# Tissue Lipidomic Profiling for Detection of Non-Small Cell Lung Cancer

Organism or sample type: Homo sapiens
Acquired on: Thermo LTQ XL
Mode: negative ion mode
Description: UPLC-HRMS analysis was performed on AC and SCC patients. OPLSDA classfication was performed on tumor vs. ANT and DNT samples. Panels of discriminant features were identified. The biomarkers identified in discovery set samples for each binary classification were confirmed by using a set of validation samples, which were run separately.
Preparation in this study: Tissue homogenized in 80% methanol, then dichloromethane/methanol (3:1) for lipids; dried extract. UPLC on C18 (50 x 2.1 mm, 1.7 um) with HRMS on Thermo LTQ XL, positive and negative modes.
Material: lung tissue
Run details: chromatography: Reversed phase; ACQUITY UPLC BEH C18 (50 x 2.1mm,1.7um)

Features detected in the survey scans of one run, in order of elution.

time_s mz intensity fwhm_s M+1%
63 594.3421 1.4e5 20 55
63 610.3730 1.2e5 9 -
63 325.2752 1.1e5 6 -
63 644.3582 1.1e5 9 -
64 691.4007 2.2e5 9 -
64 122.0236 2.0e5 169 -
64 497.2893 1.8e5 13 32
64 973.6276 1.5e5 9 -
64 257.2123 1.4e5 9 -
64 480.2744 1.4e5 9 -
64 718.4207 7.9e4 8 -
64 670.3733 7.6e4 14 -
65 794.3953 9.8e5 9 36
65 590.3476 3.0e5 9 -
65 634.3569 2.4e5 7 -
65 680.3787 1.7e5 8 -
65 658.3733 1.6e5 10 52
65 664.3849 1.1e5 16 -
65 133.0396 9.5e4 46 -
65 123.9009 9.1e4 45 -
65 496.2952 8.0e4 7 -
66 506.2892 9.1e5 8 22
66 820.4115 7.7e5 7 44
66 314.2164 4.5e5 9 22
66 592.3629 3.9e5 8 26
66 550.3160 2.4e5 13 34
66 660.3735 2.2e5 7 27
66 684.3884 1.7e5 10 39
66 463.2835 1.6e5 10 -
66 239.0285 1.4e5 73 -
66 676.3837 1.3e5 13 -
66 342.2652 1.3e5 9 -
66 632.3581 1.3e5 14 52
66 592.3263 1.2e5 19 -
66 466.3110 9.3e4 5 -
66 618.3414 9.1e4 19 -
66 979.5042 8.5e4 21 -
66 580.3261 8.3e4 10 -
68 792.9430 2.5e5 6 -
68 746.9376 1.9e5 6 -
68 588.3317 1.1e5 20 -
68 598.3367 1.1e5 6 -
68 704.4146 1.0e5 14 -
68 690.3997 1.0e5 12 -
68 437.2676 9.4e4 19 -
68 664.4194 8.7e4 5 -
68 614.3474 8.7e4 7 -
68 226.9782 8.5e4 20 -
69 377.2370 1.0e6 7 20
69 407.2572 8.9e5 7 24
69 616.3629 2.9e5 9 33
69 589.3357 1.9e5 7 -
69 356.2810 1.6e5 5 -
69 620.3942 1.5e5 7 -
69 963.5088 1.4e5 21 -
69 672.3885 1.1e5 16 58
69 464.3146 1.1e5 5 -
69 327.2909 1.1e5 5 -
69 421.3080 8.9e4 5 -
69 706.3948 8.8e4 22 -
70 504.3102 4.3e5 8 23
70 550.3520 2.8e5 7 33
70 311.1691 2.1e5 8 -
70 961.4943 1.4e5 13 76
70 337.2058 1.2e5 6 -
70 529.3753 1.1e5 10 -
70 463.3439 1.1e5 7 -
70 642.3788 9.9e4 14 -
70 393.2420 9.4e4 7 -
70 654.3785 9.3e4 7 -
70 209.0464 9.1e4 45 -
71 409.2728 9.1e5 6 27
71 339.2002 5.4e5 8 -
71 433.2729 4.7e5 7 22
71 129.0182 4.2e5 12 -
71 278.0931 4.1e5 10 -
71 358.2426 3.1e5 7 23
71 667.3082 3.0e5 9 36
71 697.3579 2.7e5 7 35
71 139.0059 2.6e5 8 -
71 312.2548 2.3e5 6 -
71 481.3538 2.3e5 7 -
71 583.3255 2.2e5 5 -
71 315.2543 2.2e5 7 -
71 479.2837 2.1e5 6 -
71 557.3104 2.1e5 8 -
71 165.0185 2.0e5 12 -
71 505.2782 2.0e5 7 -
71 187.0372 1.9e5 6 -
71 578.3470 1.9e5 12 -
71 591.3519 1.8e5 8 -
71 405.2416 1.8e5 6 -
71 307.0675 1.7e5 10 -
71 520.3045 1.7e5 8 -
71 546.3208 1.4e5 8 -
71 732.3851 1.4e5 6 -
71 941.4380 1.3e5 5 -
71 265.0739 1.3e5 10 -
71 395.2626 1.2e5 7 -
71 353.2008 1.1e5 7 -
